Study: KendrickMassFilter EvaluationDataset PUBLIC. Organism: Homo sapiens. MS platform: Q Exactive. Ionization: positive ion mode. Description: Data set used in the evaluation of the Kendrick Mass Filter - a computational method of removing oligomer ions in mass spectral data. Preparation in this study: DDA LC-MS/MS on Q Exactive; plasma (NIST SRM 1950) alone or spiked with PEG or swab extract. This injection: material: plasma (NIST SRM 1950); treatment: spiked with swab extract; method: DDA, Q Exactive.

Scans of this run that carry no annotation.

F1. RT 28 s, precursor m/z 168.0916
84.9598 22
102.9703 6
104.0576 4
120.0808 25
121.0842 100
122.0876 9
132.0526 4

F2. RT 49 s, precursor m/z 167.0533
84.9599 100
95.0492 3
102.9704 25
110.0604 3
116.9663 4
120.0809 5
120.9810 15
143.9969 7
167.0537 11

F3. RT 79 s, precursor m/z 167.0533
84.9599 100
95.0492 4
102.9704 25
110.0603 4
120.9809 14
143.9968 6
167.0537 10

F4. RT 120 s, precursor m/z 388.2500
89.0598 100
133.0862 78
177.1124 25
327.2017 42

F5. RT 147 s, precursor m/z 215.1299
157.0262 22
187.1770 3
213.1140 5
215.1290 100

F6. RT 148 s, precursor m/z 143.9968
56.9653 9
70.0128 6
79.0180 57
84.9598 100
85.0396 4
88.0232 41
97.0075 4
102.9703 27
120.0236 8
120.9809 16
121.9662 15
122.0193 34
130.0207 3

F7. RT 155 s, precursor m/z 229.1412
65.9985 2
229.1409 100

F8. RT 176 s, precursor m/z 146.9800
60.0448 3
61.0401 3
64.9276 20
84.0810 5
84.9599 14
87.0190 11
88.9528 3
97.0078 11
104.0456 18
105.9540 9
118.0652 3
122.0195 10
123.0228 4
123.9644 100
124.0150 65
142.0256 9

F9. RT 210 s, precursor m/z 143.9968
56.9653 11
70.0128 12
79.0180 100
84.9598 37
85.0397 5
88.0232 80
97.0285 4
102.9703 10
120.9808 6
121.9662 13
122.0193 20

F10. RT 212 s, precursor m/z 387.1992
89.0597 9
205.0220 6
387.1971 100

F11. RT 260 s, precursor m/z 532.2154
154.9325 16
172.9430 89
190.9534 82
195.9587 74
213.9693 68
224.1176 4
347.1899 7
352.6522 5
365.1969 5
409.1380 4
427.1460 38
445.1569 100
446.1626 5
450.1603 4
486.1834 15

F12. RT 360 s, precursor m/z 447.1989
166.1445 3
198.9675 4
365.1494 4
383.1550 14
401.1670 100
402.1688 13
419.1788 37
426.3167 5
427.3295 4

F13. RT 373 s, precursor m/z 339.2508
57.0706 8
63.9661 5
69.0703 7
71.0858 7
76.0394 6
81.0699 10
82.8931 5
83.0858 10
93.0701 6
95.0857 12
97.1013 6
109.1012 6
123.1164 8
135.1167 7
221.0645 6
250.1886 6
339.2510 100

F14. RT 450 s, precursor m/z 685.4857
59.0497 7
68.8874 2
85.9664 3
184.0734 14
685.4882 100

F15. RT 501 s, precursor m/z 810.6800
86.0965 12
124.9998 5
184.0734 100
185.0771 15
186.0779 4
264.2684 16

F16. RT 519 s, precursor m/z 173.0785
116.0803 3
130.0611 100
131.0653 5
134.9401 4
173.0787 76

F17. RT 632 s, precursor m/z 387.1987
63.6481 6
71.5561 7
89.0597 12
89.8251 8
97.9087 8
116.7499 9
184.4925 7
387.1984 100

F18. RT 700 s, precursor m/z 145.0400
56.9653 3
84.9598 82
97.0077 8
102.9703 21
120.9809 12
121.9662 11
122.0193 100

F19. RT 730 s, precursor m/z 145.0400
84.9598 69
97.0077 8
102.9703 18
120.9808 10
121.9662 8
122.0193 100
